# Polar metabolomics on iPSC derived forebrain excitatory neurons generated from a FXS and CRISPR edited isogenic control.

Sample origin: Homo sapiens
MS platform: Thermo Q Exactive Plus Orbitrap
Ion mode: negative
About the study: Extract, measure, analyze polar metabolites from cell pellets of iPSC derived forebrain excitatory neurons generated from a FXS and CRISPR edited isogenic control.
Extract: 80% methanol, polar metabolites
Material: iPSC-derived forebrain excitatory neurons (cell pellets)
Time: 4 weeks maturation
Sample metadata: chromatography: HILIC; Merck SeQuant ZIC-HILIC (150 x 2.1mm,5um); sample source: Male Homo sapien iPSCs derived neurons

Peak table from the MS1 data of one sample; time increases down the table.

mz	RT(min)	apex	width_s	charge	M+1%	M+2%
144.019	11.12	5.7e4	6	-	-	-
118.003	11.12	5.6e4	6	-	-	-
188.094	11.12	5.6e4	6	-	-	-
189.041	11.12	5.4e4	19	-	-	-
230.068	11.12	5.3e4	6	-	-	-
149.054	11.12	5.2e4	6	-	-	-
119.035	11.12	4.9e4	6	-	-	-
108.032	11.12	4.6e4	6	-	-	-
146.045	11.12	4.3e4	12	-	-	-
158.081	11.12	4.1e4	32	-	-	-
180.077	11.12	4.1e4	6	-	-	-
249.089	11.12	4.0e4	6	-	-	-
141.029	11.12	4.0e4	6	-	-	-
103.039	11.12	3.9e4	45	-	-	-
147.055	11.12	3.9e4	28	-	-	-
178.072	11.12	3.7e4	6	-	-	-
227.105	11.12	3.7e4	5	-	-	-
222.078	11.12	3.7e4	6	-	-	-
239.068	11.12	3.5e4	7	-	-	-
231.100	11.12	3.5e4	4	-	-	-
155.045	11.12	3.4e4	6	-	-	-
294.111	11.12	3.3e4	7	-	-	-
220.084	11.12	3.3e4	6	-	-	-
259.095	11.12	3.2e4	6	-	-	-
234.099	11.12	3.2e4	4	-	-	-
98.963	11.14	1.9e5	15	-	-	-
162.078	11.14	6.6e4	44	-	-	-
177.041	11.14	5.2e4	20	-	-	-
218.905	11.14	4.9e4	10	-	-	-
192.066	11.14	4.0e4	68	-	-	-
172.070	11.14	3.9e4	6	-	-	-
336.868	11.15	5.1e4	11	-	-	-
314.896	11.17	6.8e4	17	-	-	-
336.859	11.17	4.9e4	9	-	-	-
216.919	11.19	2.4e5	18	-	-	-
336.878	11.19	6.3e4	19	-	-	-
85.028	11.21	2.0e5	13	-	-	-
117.019	11.21	1.4e5	6	-	-	-
132.019	11.21	8.5e4	6	-	-	-
134.071	11.21	8.3e4	9	-	-	-
104.024	11.21	7.2e4	7	-	-	-
140.046	11.21	6.7e4	9	-	-	-
151.061	11.21	5.2e4	7	-	-	-
94.040	11.21	4.2e4	9	-	-	-
123.030	11.21	4.0e4	7	-	-	-
252.915	11.21	3.3e4	18	-	-	-
191.057	11.24	8.1e4	34	-	-	-
176.082	11.24	5.1e4	29	-	-	-
191.009	11.24	4.6e4	6	-	-	-
185.046	11.24	4.5e4	10	-	-	-
215.093	11.24	4.3e4	15	-	-	-
158.054	11.24	3.3e4	7	-	-	-
135.970	11.26	4.9e4	125	-	-	-
151.039	11.29	3.4e4	25	-	-	-
412.883	11.34	5.8e4	41	-	-	-
412.870	11.34	4.9e4	39	-	-	-
314.906	11.36	2.2e5	54	-	-	-
243.100	11.36	7.2e4	3	-	-	-
205.035	11.36	5.8e4	20	-	-	-
191.028	11.36	4.6e4	13	-	-	-
338.989	11.39	1.1e5	25	1	5	-
157.013	11.39	1.1e5	10	-	-	-
434.852	11.39	4.8e4	48	-	-	-
292.924	11.41	1.1e5	31	-	-	-
604.071	11.41	5.7e4	10	-	-	-
158.924	11.41	5.3e4	41	-	-	-
356.862	11.41	4.3e4	40	-	-	-
254.913	11.43	2.3e5	58	-	-	-
198.917	11.43	1.2e5	87	-	-	-
354.062	11.43	9.5e4	10	1	15	3
117.020	11.43	8.0e4	12	-	-	-
146.054	11.43	6.1e4	19	-	-	-
158.054	11.43	3.8e4	19	-	-	-
126.030	11.43	3.3e4	19	-	-	-
172.051	11.46	6.0e4	32	-	-	-
169.051	11.46	5.9e4	20	-	-	-
219.088	11.46	3.5e4	7	-	-	-
454.839	11.46	3.3e4	29	-	-	-
334.880	11.48	8.4e4	31	-	-	-
336.888	11.51	1.2e5	83	-	-	-
434.865	11.51	6.6e4	49	-	-	-
314.880	11.51	4.3e4	42	-	-	-
236.903	11.53	1.2e5	48	-	-	-
304.079	11.53	4.0e4	9	-	-	-
330.871	11.53	3.7e4	52	-	-	-
216.915	11.56	3.9e4	16	-	-	-
125.023	11.56	3.4e4	6	-	-	-
456.847	11.58	4.3e4	60	-	-	-
200.173	11.58	4.2e4	67	-	-	-
154.965	11.60	2.2e5	16	-	-	-
90.970	11.60	2.2e5	32	-	-	-
74.992	11.63	9.0e4	69	-	-	-
94.003	11.63	8.1e4	6	-	-	-
134.071	11.63	6.7e4	22	-	-	-
158.035	11.63	6.4e4	32	-	-	-
308.058	11.63	6.4e4	87	-	-	-
132.019	11.63	6.3e4	9	-	-	-
140.045	11.63	5.9e4	16	-	-	-
243.100	11.63	5.5e4	17	-	-	-
132.039	11.63	4.5e4	19	-	-	-
203.057	11.63	4.5e4	19	-	-	-
217.073	11.63	4.3e4	12	-	-	-
177.041	11.63	4.1e4	13	-	-	-
212.057	11.63	3.9e4	15	-	-	-
219.088	11.63	3.7e4	7	-	-	-
172.070	11.63	3.3e4	13	-	-	-
100.003	11.63	3.3e4	10	-	-	-
182.046	11.65	4.6e4	9	-	-	-
115.029	11.65	4.4e4	12	-	-	-
176.057	11.65	3.9e4	16	-	-	-
218.068	11.65	3.8e4	19	-	-	-
96.976	11.68	4.6e4	70	-	-	-
80.964	11.70	2.8e5	6	-	-	-
117.018	11.70	1.9e5	16	-	-	-
151.075	11.72	3.7e4	72	-	-	-
422.088	11.72	3.4e4	10	-	-	-
213.186	11.77	3.4e4	68	-	-	-
81.044	11.82	2.6e5	20	-	-	-
174.078	11.82	8.8e4	16	-	-	-
137.046	11.82	6.8e4	7	-	-	-
104.024	11.82	6.4e4	16	-	-	-
84.019	11.82	5.7e4	9	-	-	-
230.068	11.82	4.6e4	6	-	-	-
123.030	11.82	3.9e4	6	-	-	-
72.008	11.82	3.3e4	19	-	-	-
158.046	11.85	1.4e5	42	-	-	-
172.051	11.85	7.2e4	35	-	-	-
158.035	11.85	7.2e4	29	-	-	-
241.084	11.85	6.8e4	6	-	-	-
143.035	11.85	6.7e4	16	-	-	-
185.046	11.85	6.4e4	7	-	-	-
217.073	11.85	5.6e4	15	-	-	-
182.046	11.85	5.5e4	12	-	-	-
117.045	11.85	5.0e4	15	-	-	-
223.073	11.85	5.0e4	6	-	-	-
188.093	11.85	4.9e4	19	-	-	-
115.029	11.85	4.7e4	13	-	-	-
218.068	11.85	4.5e4	28	-	-	-
144.019	11.85	4.3e4	9	-	-	-
147.055	11.85	4.3e4	12	-	-	-
215.093	11.85	4.2e4	15	-	-	-
218.104	11.85	4.1e4	7	-	-	-
201.089	11.85	4.1e4	16	-	-	-
220.084	11.85	3.9e4	16	-	-	-
219.088	11.85	3.8e4	19	-	-	-
192.077	11.85	3.8e4	6	-	-	-
172.070	11.85	3.8e4	9	-	-	-
187.073	11.85	3.7e4	17	-	-	-
282.111	11.85	3.6e4	6	-	-	-
227.068	11.85	3.5e4	4	-	-	-
100.003	11.85	3.5e4	16	-	-	-
186.067	11.85	3.5e4	9	-	-	-
119.035	11.85	3.3e4	6	-	-	-
160.070	11.85	3.3e4	7	-	-	-
153.030	11.85	3.3e4	10	-	-	-
197.057	11.85	3.2e4	9	-	-	-
232.893	11.89	3.5e4	52	-	-	-
260.892	11.92	5.7e4	81	-	-	-
126.030	11.92	3.6e4	15	-	-	-
184.975	11.92	3.3e4	17	-	-	-
254.876	11.94	4.8e4	73	-	-	-
118.004	11.94	4.4e4	13	-	-	-
190.062	11.94	3.9e4	15	-	-	-
325.185	11.97	7.5e4	82	1	24	-
139.006	11.97	4.6e4	77	-	-	-
125.023	11.99	3.3e4	22	-	-	-
174.946	12.01	2.4e5	86	-	-	-
94.003	12.01	8.7e4	17	-	-	-
238.898	12.01	4.2e4	70	-	-	-
231.014	12.01	4.2e4	10	-	-	-
115.003	12.04	3.5e4	41	-	-	-
579.028	12.06	2.0e5	13	-	-	-
252.924	12.06	7.5e4	67	-	-	-
216.915	12.06	3.9e4	29	-	-	-
580.031	12.11	4.0e4	13	-	-	-
90.932	12.11	3.8e4	73	-	-	-
160.892	12.11	3.6e4	13	-	-	-
207.014	12.11	3.3e4	12	-	-	-
151.075	12.14	3.8e4	31	-	-	-
162.959	12.14	3.3e4	12	-	-	-
81.044	12.16	2.7e5	13	-	-	-
386.034	12.16	1.1e5	13	-	-	-
134.071	12.16	8.5e4	29	-	-	-
143.035	12.16	5.8e4	12	-	-	-
84.019	12.16	5.4e4	9	-	-	-
189.041	12.16	4.4e4	13	-	-	-
144.019	12.16	4.1e4	7	-	-	-
122.071	12.16	3.8e4	32	-	-	-
265.148	12.16	3.8e4	84	-	-	-
207.088	12.16	3.6e4	12	-	-	-
126.030	12.16	3.6e4	26	-	-	-
178.073	12.16	3.6e4	12	-	-	-
108.032	12.16	3.6e4	17	-	-	-
168.041	12.16	3.4e4	12	-	-	-
159.893	12.16	3.3e4	19	-	-	-
164.065	12.16	3.2e4	17	-	-	-
74.992	12.18	9.4e4	26	-	-	-
176.941	12.21	5.1e4	74	-	-	-
76.003	12.21	3.4e4	10	-	-	-
141.030	12.21	3.3e4	15	-	-	-
